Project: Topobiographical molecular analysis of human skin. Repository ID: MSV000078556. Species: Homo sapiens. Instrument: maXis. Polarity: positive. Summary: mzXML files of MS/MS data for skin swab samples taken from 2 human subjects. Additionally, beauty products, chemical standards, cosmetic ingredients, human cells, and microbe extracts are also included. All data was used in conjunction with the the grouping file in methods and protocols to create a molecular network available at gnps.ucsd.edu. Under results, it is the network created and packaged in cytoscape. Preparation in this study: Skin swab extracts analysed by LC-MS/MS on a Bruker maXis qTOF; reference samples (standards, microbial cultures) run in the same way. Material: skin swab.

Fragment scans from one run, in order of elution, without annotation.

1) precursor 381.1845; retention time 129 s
mzs = [233.070, 251.080, 335.174, 112.988, 252.086, 253.079, 267.162, 129.021, 234.072, 337.175, 358.241, 312.066, 360.242, 379.105]
intensities = [999, 658, 202, 115, 105, 81, 74, 65, 65, 65, 65, 62, 62, 59]

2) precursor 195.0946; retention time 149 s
mzs = [195.093, 116.979, 104.980, 178.997, 116.050, 123.051, 154.969, 169.064, 115.958, 170.063, 178.068]
intensities = [999, 63, 56, 54, 51, 51, 51, 51, 46, 46, 39]

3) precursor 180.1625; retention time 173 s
mzs = [163.132, 107.070, 154.075, 163.025, 145.017, 128.060, 101.095, 164.137, 126.042, 125.035, 108.074, 119.053, 141.066, 131.038]
intensities = [999, 711, 473, 168, 156, 134, 122, 114, 113, 106, 101, 101, 98, 92]

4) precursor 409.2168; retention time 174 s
mzs = [247.085, 265.097, 248.088, 149.046, 175.064, 131.038, 363.211, 113.025, 237.102, 266.104, 111.012, 193.073, 364.216, 220.092]
intensities = [999, 378, 191, 170, 156, 132, 123, 115, 86, 83, 72, 69, 64, 62]

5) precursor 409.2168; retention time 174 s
mzs = [247.085, 265.095, 111.012, 131.038, 363.204, 149.049, 248.087, 175.066, 113.027, 167.062, 266.105, 193.072, 201.078, 147.033]
intensities = [999, 359, 174, 168, 153, 107, 90, 76, 74, 72, 71, 67, 67, 61]

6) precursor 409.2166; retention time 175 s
mzs = [247.085, 265.094, 131.039, 266.096, 111.011, 219.091, 248.088, 113.028, 259.061, 193.082, 363.210, 130.055, 175.066, 127.010]
intensities = [999, 336, 168, 148, 112, 101, 95, 92, 81, 78, 76, 73, 73, 70]

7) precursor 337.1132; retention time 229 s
mzs = [105.034, 267.027, 236.011, 223.082, 177.090, 239.970, 297.064, 232.087, 149.978, 249.023, 279.057, 300.022, 263.025, 308.034]
intensities = [999, 978, 938, 815, 775, 714, 571, 551, 530, 510, 489, 448, 428, 428]

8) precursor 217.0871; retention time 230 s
mzs = [217.084, 105.033, 101.062, 198.154, 150.976, 101.042, 172.010, 194.949, 215.092, 115.039, 148.938, 172.992, 201.110, 215.147]
intensities = [999, 101, 63, 61, 56, 54, 54, 54, 49, 47, 45, 45, 45, 45]

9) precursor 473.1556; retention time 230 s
mzs = [297.066, 279.054, 197.014, 298.071, 179.003, 160.989, 215.022, 117.004, 315.073, 473.159, 221.057, 299.076, 261.030, 279.012]
intensities = [999, 431, 278, 163, 141, 120, 91, 77, 72, 67, 60, 60, 55, 55]

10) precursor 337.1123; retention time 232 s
mzs = [297.065, 335.180, 332.066, 239.980, 105.033, 198.037, 310.372, 298.056, 179.005, 332.214, 335.223, 197.006, 295.027, 315.066]
intensities = [999, 421, 409, 313, 289, 289, 289, 253, 241, 241, 241, 229, 229, 229]

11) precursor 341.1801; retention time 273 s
mzs = [240.232, 163.073, 241.235, 173.097, 174.097, 199.072, 137.097, 289.135, 191.090, 107.050, 160.079, 95.093, 163.104, 178.915]
intensities = [999, 131, 127, 75, 64, 52, 48, 46, 44, 42, 42, 40, 40, 39]

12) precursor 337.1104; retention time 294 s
mzs = [151.076, 227.036, 296.065, 303.965, 287.194, 308.907, 219.143, 106.036, 115.954, 139.034, 298.911, 315.066]
intensities = [999, 884, 884, 884, 846, 846, 768, 730, 730, 730, 730, 538]

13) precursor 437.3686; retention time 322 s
mzs = [353.165, 412.203, 394.192, 135.945, 317.150, 371.172, 188.068, 371.206, 395.191, 214.932, 260.061, 378.970, 411.166, 357.191]
intensities = [999, 874, 799, 774, 599, 549, 524, 524, 524, 500, 500, 500, 500, 475]

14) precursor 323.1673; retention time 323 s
mzs = [285.278, 321.165, 130.980, 199.129, 296.924, 190.135, 284.917, 200.174, 129.091, 204.956, 321.105, 143.110, 303.293]
intensities = [999, 584, 471, 433, 433, 415, 415, 396, 377, 377, 377, 358, 264]

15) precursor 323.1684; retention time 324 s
mzs = [285.276, 141.112, 222.079, 267.261, 174.095, 239.897, 321.240, 109.099, 173.093, 309.165, 145.062, 177.087]
intensities = [999, 543, 500, 500, 478, 478, 478, 434, 434, 434, 413, 413]

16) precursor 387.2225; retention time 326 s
mzs = [191.107, 237.149, 135.080, 173.096, 107.048, 192.111, 238.156, 369.204, 174.100, 371.185, 132.059, 93.973, 115.059, 304.027]
intensities = [999, 567, 155, 151, 114, 112, 94, 82, 61, 61, 59, 51, 45, 45]

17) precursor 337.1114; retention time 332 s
mzs = [265.096, 239.167, 217.953, 330.203]
intensities = [999, 953, 863, 863]

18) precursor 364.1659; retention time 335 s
mzs = [191.054, 283.269, 147.124, 151.100, 205.127, 260.077, 295.870, 167.992, 171.109, 203.071, 322.156, 329.723, 349.896, 243.096]
intensities = [999, 959, 879, 879, 879, 839, 839, 759, 759, 759, 759, 759, 759, 719]

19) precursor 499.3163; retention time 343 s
mzs = [499.309, 476.959, 310.120, 420.201, 323.157, 354.199, 307.166, 211.107, 311.182, 364.911, 433.112, 475.068, 266.106, 253.133]
intensities = [999, 102, 90, 90, 82, 82, 78, 74, 74, 74, 74, 74, 71, 55]

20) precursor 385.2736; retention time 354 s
mzs = [196.093, 138.089, 197.096, 301.958, 340.726, 358.904, 330.077, 304.173, 347.831, 307.058]
intensities = [999, 444, 222, 170, 163, 163, 155, 148, 148, 141]

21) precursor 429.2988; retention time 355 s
mzs = [429.293, 182.112, 367.190, 182.117, 256.113, 263.151, 351.161, 119.085, 211.960, 400.178, 322.153, 196.096, 250.937, 390.183]
intensities = [999, 153, 145, 118, 88, 88, 88, 84, 84, 84, 80, 76, 76, 76]

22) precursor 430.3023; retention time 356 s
mzs = [430.297, 196.092, 367.185, 141.956, 182.113, 349.178, 408.202, 141.093, 384.147, 183.106, 267.009, 385.192, 138.090, 142.096]
intensities = [999, 428, 273, 262, 262, 262, 262, 250, 250, 238, 238, 238, 226, 226]

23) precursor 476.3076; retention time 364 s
mzs = [191.107, 309.205, 135.081, 459.281, 310.205, 107.051, 323.165, 193.113, 192.110, 201.101, 434.163, 154.099, 203.034, 238.133]
intensities = [999, 247, 165, 111, 86, 82, 75, 67, 56, 56, 52, 48, 48, 46]

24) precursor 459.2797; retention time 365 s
mzs = [191.107, 173.095, 135.080, 235.137, 309.204, 192.110, 323.162, 324.163, 209.118, 207.077, 434.097, 295.173, 305.155, 136.084]
intensities = [999, 254, 169, 163, 142, 120, 114, 78, 70, 47, 47, 45, 45, 43]

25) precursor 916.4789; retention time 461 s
mzs = [789.986, 677.977, 453.950, 321.931, 433.949, 328.972, 565.960, 178.097, 454.925, 675.956, 184.883, 247.931, 431.379, 545.930]
intensities = [999, 757, 620, 605, 424, 394, 363, 333, 333, 333, 318, 318, 318, 318]

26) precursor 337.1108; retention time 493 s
mzs = [285.253, 132.987, 162.906, 214.882, 330.199, 334.312, 151.095, 268.913, 335.187]
intensities = [999, 922, 922, 845, 807, 807, 730, 730, 691]

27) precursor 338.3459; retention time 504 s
mzs = [338.342, 321.315, 303.311, 205.204, 118.981, 135.119, 155.105, 253.909, 114.094, 97.098, 240.269, 247.242, 184.886, 255.283]
intensities = [999, 406, 356, 257, 227, 227, 218, 218, 208, 198, 198, 198, 188, 188]

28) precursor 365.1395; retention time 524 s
mzs = [365.136, 192.955, 152.099, 145.959, 302.822, 107.965, 303.234, 252.862, 158.965]
intensities = [999, 67, 61, 59, 59, 56, 56, 50, 45]

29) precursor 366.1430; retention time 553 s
mzs = [366.139, 351.277, 129.992, 263.125]
intensities = [999, 241, 231, 220]

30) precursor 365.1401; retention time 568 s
mzs = [365.135, 192.942, 226.950, 129.991, 244.109, 125.980, 214.964, 123.942, 311.828]
intensities = [999, 54, 45, 39, 39, 38, 36, 34, 34]

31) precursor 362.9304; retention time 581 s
mzs = [163.074, 361.247, 105.033, 172.898, 164.077, 252.910, 192.945, 343.155, 107.967, 226.949, 361.196]
intensities = [999, 523, 507, 412, 365, 333, 301, 301, 254, 254, 222]
